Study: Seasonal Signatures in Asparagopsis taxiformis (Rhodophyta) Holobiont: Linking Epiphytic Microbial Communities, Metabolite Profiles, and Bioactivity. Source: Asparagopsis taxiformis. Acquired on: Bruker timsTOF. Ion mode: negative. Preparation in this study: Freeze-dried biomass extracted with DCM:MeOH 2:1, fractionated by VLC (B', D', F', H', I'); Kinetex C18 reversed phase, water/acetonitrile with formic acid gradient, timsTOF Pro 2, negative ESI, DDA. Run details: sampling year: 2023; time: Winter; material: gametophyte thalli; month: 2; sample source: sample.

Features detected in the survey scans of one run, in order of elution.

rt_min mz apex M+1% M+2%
5.62 494.654 5.7e3 - -
5.62 282.843 3.6e3 - -
5.62 476.721 2.0e3 - -
5.62 289.832 2.0e3 - -
5.62 360.755 2.0e3 - -
5.62 440.883 1.9e3 - -
5.62 292.846 1.6e3 - -
5.62 350.834 1.2e3 - -
5.65 240.833 5.1e3 - -
5.65 630.508 2.9e3 - -
5.65 476.748 2.5e3 - -
5.65 160.922 1.8e3 - -
5.65 480.717 1.3e3 - -
5.65 566.675 1.2e3 - -
5.65 161.100 1.1e3 - -
5.68 698.500 6.9e3 - -
5.68 834.367 6.7e3 - -
5.68 842.360 6.0e3 - -
5.68 696.501 5.5e3 - -
5.68 700.498 5.1e3 - -
5.68 504.597 4.9e3 - -
5.68 242.830 4.8e3 - -
5.68 880.355 4.7e3 - -
5.68 890.345 4.4e3 - -
5.68 338.753 3.8e3 - -
5.68 496.730 3.6e3 - -
5.68 494.732 3.3e3 - -
5.68 548.632 3.2e3 - -
5.68 542.644 2.9e3 - -
5.68 620.507 2.5e3 - -
5.68 616.510 2.5e3 - -
5.68 694.504 2.5e3 - -
5.68 702.498 2.4e3 - -
5.68 690.646 2.1e3 - -
5.68 640.610 1.7e3 - -
5.68 518.673 1.7e3 - -
5.68 164.899 1.5e3 - -
5.71 520.670 5.3e3 - -
5.71 338.852 4.8e3 - -
5.71 610.723 3.7e3 - -
5.71 618.509 3.5e3 - -
5.71 612.723 2.5e3 - -
5.71 376.728 2.4e3 - -
5.71 336.755 2.3e3 - -
5.71 420.716 2.2e3 - -
5.71 238.754 2.1e3 - -
5.71 378.729 1.6e3 - -
5.71 842.399 1.4e3 - -
5.71 572.651 1.0e3 - -
5.74 400.709 6.6e3 - -
5.74 526.578 5.4e3 - -
5.74 494.690 5.2e3 - -
5.74 285.088 4.6e3 - -
5.74 620.603 2.5e3 - -
5.74 406.702 2.4e3 - -
5.74 608.723 2.3e3 - -
5.74 586.669 2.1e3 - -
5.74 504.639 2.0e3 - -
5.74 570.654 2.0e3 - -
5.74 588.665 1.8e3 - -
5.74 538.718 1.6e3 - -
5.77 678.630 5.8e3 - -
5.77 676.632 5.5e3 - -
5.77 586.601 5.3e3 - -
5.77 458.656 5.2e3 - -
5.77 460.655 5.2e3 - -
5.77 588.601 5.1e3 - -
5.77 526.679 5.0e3 - -
5.77 496.807 4.7e3 - -
5.77 528.677 4.5e3 - -
5.77 498.805 4.1e3 - -
5.77 674.634 3.5e3 - -
5.77 680.628 3.1e3 - -
5.77 530.675 3.1e3 - -
5.77 722.520 2.7e3 - -
5.77 422.712 2.5e3 - -
5.77 622.602 2.4e3 - -
5.77 424.708 2.4e3 - -
5.77 422.828 1.8e3 - -
5.77 592.728 1.7e3 - -
5.77 532.673 1.3e3 - -
5.80 386.750 3.6e3 - -
5.80 392.745 3.6e3 - -
5.80 512.666 3.2e3 - -
5.80 612.735 2.3e3 - -
5.80 540.731 1.9e3 - -
5.80 622.503 1.8e3 - -
5.80 594.728 1.7e3 - -
5.80 556.607 1.4e3 - -
5.84 496.641 7.2e3 - -
5.84 562.735 6.8e3 - -
5.84 570.728 6.7e3 - -
5.84 618.592 5.4e3 - -
5.84 340.751 5.1e3 - -
5.84 424.673 5.0e3 - -
5.84 662.498 4.9e3 - -
5.84 612.596 4.8e3 - -
5.84 896.318 4.7e3 - -
5.84 914.327 4.3e3 - -
5.84 384.741 3.9e3 - -
5.84 246.826 3.7e3 - -
5.84 264.819 3.4e3 - -
5.84 450.886 2.8e3 - -
5.84 276.800 2.7e3 - -
5.84 382.743 2.5e3 - -
5.84 578.660 2.3e3 - -
5.84 678.497 2.2e3 - -
5.84 210.887 2.1e3 - -
5.84 448.887 2.1e3 - -
5.84 676.497 1.9e3 - -
5.84 436.736 1.8e3 - -
5.84 562.647 1.6e3 - -
5.84 588.700 1.5e3 - -
5.84 624.600 1.4e3 - -
5.84 452.885 1.4e3 - -
5.84 674.500 1.2e3 - -
5.84 226.874 1.2e3 - -
5.87 492.644 6.8e3 - -
5.87 704.527 4.0e3 - -
5.87 668.494 3.9e3 - -
5.87 380.714 3.8e3 - -
5.87 894.319 3.4e3 - -
5.87 636.739 3.2e3 - -
5.87 262.822 3.0e3 - -
5.87 634.741 2.1e3 - -
5.87 560.648 2.0e3 - -
5.87 638.736 2.0e3 - -
5.87 580.659 2.0e3 - -
5.87 638.526 1.8e3 - -
5.90 702.529 5.2e3 - -
5.90 700.529 4.6e3 - -
5.90 510.703 4.5e3 - -
5.90 640.526 2.2e3 - -
5.90 706.524 2.0e3 - -
5.90 420.759 1.9e3 - -
5.90 814.581 1.6e3 - -
5.92 340.849 7.1e3 - -
5.92 578.595 4.6e3 - -
5.92 312.823 4.0e3 - -
5.92 580.593 3.9e3 - -
5.92 342.847 3.4e3 - -
5.92 456.757 2.8e3 - -
5.92 418.761 2.8e3 - -
5.92 518.643 2.6e3 - -
5.92 442.742 2.6e3 - -
5.92 576.598 2.3e3 - -
5.92 458.755 1.8e3 - -
5.92 222.915 1.8e3 - -
5.92 400.868 1.7e3 - -
5.94 600.498 6.0e3 - -
5.94 602.496 5.2e3 - -
5.94 598.500 4.9e3 - -
5.94 650.600 2.9e3 - -
5.94 440.744 2.9e3 - -
5.94 597.499 2.7e3 - -
5.94 652.600 2.5e3 - -
5.94 630.606 2.5e3 - -
5.94 454.760 1.9e3 - -
5.94 646.604 1.8e3 - -
5.94 582.590 1.8e3 - -
5.94 536.668 1.7e3 - -
5.94 332.840 1.5e3 - -
5.94 489.939 1.5e3 - -
5.96 582.726 5.3e3 - -
5.96 580.730 4.6e3 - -
5.96 584.724 4.0e3 - -
5.96 676.647 2.8e3 - -
5.96 538.666 2.7e3 - -
5.96 696.586 2.4e3 - -
5.96 674.648 2.4e3 - -
5.96 648.600 2.3e3 - -
5.96 416.762 2.2e3 - -
5.96 362.752 1.9e3 - -
5.96 694.589 1.6e3 - -
5.96 574.684 1.4e3 - -
5.96 644.605 1.4e3 - -
5.96 528.817 1.4e3 - -
5.98 554.676 4.7e3 - -
5.98 550.682 3.7e3 - -
5.98 614.708 3.0e3 - -
5.98 614.735 2.0e3 - -
5.98 612.710 1.9e3 - -
5.98 360.754 1.7e3 - -
5.98 532.810 1.7e3 - -
5.98 570.676 1.5e3 - -
6.00 552.679 5.1e3 - -
6.00 576.563 3.9e3 - -
6.00 578.559 3.4e3 - -
6.00 636.598 3.0e3 - -
6.00 632.604 2.6e3 - -
6.00 375.156 2.4e3 - -
6.00 616.706 2.0e3 - -
6.00 530.813 1.9e3 - -
6.00 574.566 1.9e3 - -
6.00 572.687 1.6e3 - -
6.00 668.583 1.6e3 - -
6.02 286.740 7.5e3 - -
6.02 195.139 7.2e3 - -
6.02 768.424 7.0e3 - -
6.02 772.418 5.8e3 - -
6.02 288.738 3.7e3 - -
6.02 284.741 3.5e3 - -
6.02 766.425 3.3e3 - -
6.02 634.601 3.2e3 - -
6.02 690.494 2.9e3 - -
6.02 364.749 2.8e3 - -
6.02 239.129 2.4e3 - -
6.02 382.759 2.3e3 - -
6.02 724.434 2.1e3 - -
6.02 670.581 1.9e3 - -
6.02 612.587 1.9e3 - -
6.05 712.531 7.4e3 - -
6.05 171.139 4.7e3 - -
6.05 662.653 4.6e3 - -
6.05 202.917 4.1e3 - -
6.05 722.638 3.3e3 - -
6.05 710.532 3.1e3 - -
6.05 594.727 2.9e3 - -
6.05 722.434 2.7e3 - -
6.05 698.652 2.5e3 - -
6.05 596.723 2.5e3 - -
6.05 576.733 2.4e3 - -
6.05 774.417 2.3e3 - -
6.05 255.161 2.1e3 - -
6.05 610.586 2.1e3 - -
6.05 650.581 2.1e3 - -
6.05 692.496 1.8e3 - -
6.05 592.726 1.5e3 - -
6.05 138.875 1.5e3 - -
6.05 484.708 1.4e3 - -
6.05 630.747 1.1e3 - -
6.07 510.667 6.6e3 - -
6.07 656.660 5.1e3 - -
6.07 508.670 4.9e3 - -
6.07 512.665 4.1e3 - -
6.07 200.919 4.1e3 - -
6.07 566.632 3.2e3 - -
6.07 578.733 3.1e3 - -
6.07 568.629 2.8e3 - -
6.07 414.882 2.6e3 - -
6.07 486.705 2.5e3 - -
6.07 140.978 2.0e3 - -
6.07 564.634 1.8e3 - -
6.07 512.803 1.8e3 - -
6.07 488.703 1.6e3 - -
6.07 304.804 1.4e3 - -
6.07 718.649 1.2e3 - -
6.07 255.233 1.2e3 - -
6.10 420.717 6.8e3 - -
6.10 638.515 6.8e3 - -
6.10 296.760 5.4e3 - -
6.10 600.582 5.3e3 - -
6.10 636.516 5.0e3 - -
6.10 490.759 4.8e3 - -
6.10 488.761 3.6e3 - -
6.10 702.511 3.5e3 - -
6.10 498.750 3.2e3 - -
6.10 720.500 3.1e3 - -
6.10 500.749 2.9e3 - -
6.10 722.495 2.8e3 - -
6.10 492.755 2.6e3 - -
6.10 642.510 2.6e3 - -
6.10 476.747 2.4e3 - -
6.10 474.750 2.3e3 - -
6.10 394.823 2.2e3 - -
6.10 428.742 2.1e3 - -
6.10 396.819 1.8e3 - -
6.13 688.499 7.4e3 - -
6.13 410.670 6.8e3 - -
6.13 748.500 6.0e3 - -
6.13 680.511 5.4e3 - -
6.13 732.488 4.9e3 - -
6.13 744.504 3.4e3 - -
6.13 724.493 2.2e3 - -
6.13 460.752 1.6e3 - -
6.16 280.959 6.8e3 - -
6.16 746.502 5.8e3 - -
6.16 726.494 4.7e3 - -
6.16 208.928 4.1e3 - -
6.16 526.666 3.4e3 - -
6.16 672.630 2.6e3 - -
6.16 666.628 2.2e3 - -
6.16 724.586 2.1e3 - -
6.16 542.591 1.7e3 - -
6.16 622.589 1.5e3 - -
6.19 600.600 6.8e3 - -
6.19 752.875 6.5e3 - -
6.19 604.596 6.3e3 - -
6.19 696.502 5.9e3 - -
6.19 664.733 5.8e3 - -
6.19 327.948 4.8e3 - -
6.19 694.504 4.7e3 - -
6.19 698.503 4.6e3 - -
6.19 362.734 4.5e3 - -
6.19 758.520 4.4e3 - -
6.19 650.616 4.2e3 - -
6.19 662.734 4.2e3 - -
6.19 666.732 4.1e3 - -
6.19 578.751 4.0e3 - -
6.19 206.930 4.0e3 - -
6.19 670.626 4.0e3 - -
6.19 358.842 4.0e3 - -
6.19 580.749 3.9e3 - -
6.19 236.905 3.7e3 - -
6.19 574.583 3.6e3 - -
6.19 234.907 3.6e3 - -
6.19 572.584 3.4e3 - -
6.19 756.522 3.4e3 - -
6.19 760.518 3.4e3 - -
6.19 526.555 3.0e3 - -
6.19 528.553 3.0e3 - -
6.19 684.596 3.0e3 - -
6.19 606.591 2.9e3 - -
6.19 670.520 2.7e3 - -
6.19 642.662 2.5e3 - -
6.19 566.509 2.5e3 - -
6.19 302.814 2.5e3 - -
6.19 682.597 2.4e3 - -
6.19 460.808 2.3e3 - -
6.19 426.749 2.2e3 - -
6.19 686.594 1.9e3 - -
6.19 754.525 1.9e3 - -
6.19 588.634 1.9e3 - -
6.19 574.618 1.9e3 - -
6.19 498.823 1.9e3 - -
6.19 582.645 1.8e3 - -
6.19 338.770 1.8e3 - -
6.19 640.663 1.6e3 - -
6.19 340.768 1.6e3 - -
6.19 626.716 1.5e3 - -
6.23 320.826 7.6e3 - -
6.23 724.550 7.5e3 - -
6.23 320.742 7.0e3 - -
6.23 141.017 6.8e3 - -
6.23 117.929 6.4e3 - -
6.23 732.541 6.4e3 - -
6.23 376.749 5.2e3 - -
6.23 220.910 5.1e3 - -
6.23 382.743 4.7e3 - -
6.23 218.912 4.3e3 - -
6.23 206.155 4.1e3 - -
6.23 368.728 4.1e3 - -
6.23 668.627 3.8e3 - -
6.23 672.519 3.3e3 - -
6.23 652.614 3.0e3 - -
6.23 674.517 2.8e3 - -
6.23 576.754 2.8e3 - -
6.23 578.497 2.5e3 - -
6.23 342.749 2.5e3 - -
6.23 582.746 2.2e3 - -
6.23 558.673 2.2e3 - -
6.23 598.603 2.2e3 - -
6.23 462.806 2.0e3 - -
6.23 360.839 1.9e3 - -
6.23 654.613 1.8e3 - -
6.23 610.621 1.8e3 - -
6.26 636.585 7.4e3 - -
6.26 620.489 6.7e3 - -
6.26 618.491 6.6e3 - -
6.26 246.826 6.1e3 - -
6.26 290.767 5.7e3 - -
6.26 399.120 4.4e3 - -
6.26 804.594 3.6e3 - -
6.26 598.582 3.0e3 - -
6.26 628.592 2.8e3 - -
6.26 770.436 2.2e3 - -
6.26 334.839 2.0e3 - -
6.26 120.910 1.5e3 - -
6.26 215.838 1.4e3 - -
6.29 622.658 5.8e3 - -
6.29 768.440 5.7e3 - -
6.29 642.557 5.6e3 - -
6.29 509.684 5.3e3 - -
6.29 644.556 5.0e3 - -
6.29 292.192 4.8e3 - -
6.29 642.644 4.3e3 - -
6.29 634.740 4.1e3 - -
6.29 630.744 3.6e3 - -
6.29 562.718 3.2e3 - -
6.29 510.686 3.0e3 - -
6.29 620.660 3.0e3 - -
6.29 511.683 3.0e3 - -
6.29 640.561 2.7e3 - -
6.29 386.927 2.7e3 - -
6.29 814.581 2.5e3 - -
6.29 508.688 2.2e3 - -
6.29 312.915 2.1e3 - -
6.29 546.728 2.0e3 - -
6.29 624.718 1.2e3 - -
6.31 576.716 6.6e3 - -
6.31 624.656 5.7e3 - -
6.31 544.729 5.6e3 - -
6.31 540.733 5.3e3 - -
6.31 504.662 5.0e3 - -
6.31 632.742 4.9e3 - -
6.31 574.717 4.7e3 - -
6.31 626.654 3.9e3 - -
6.31 252.752 3.3e3 - -
6.31 580.704 3.0e3 - -
6.31 665.033 2.8e3 - -
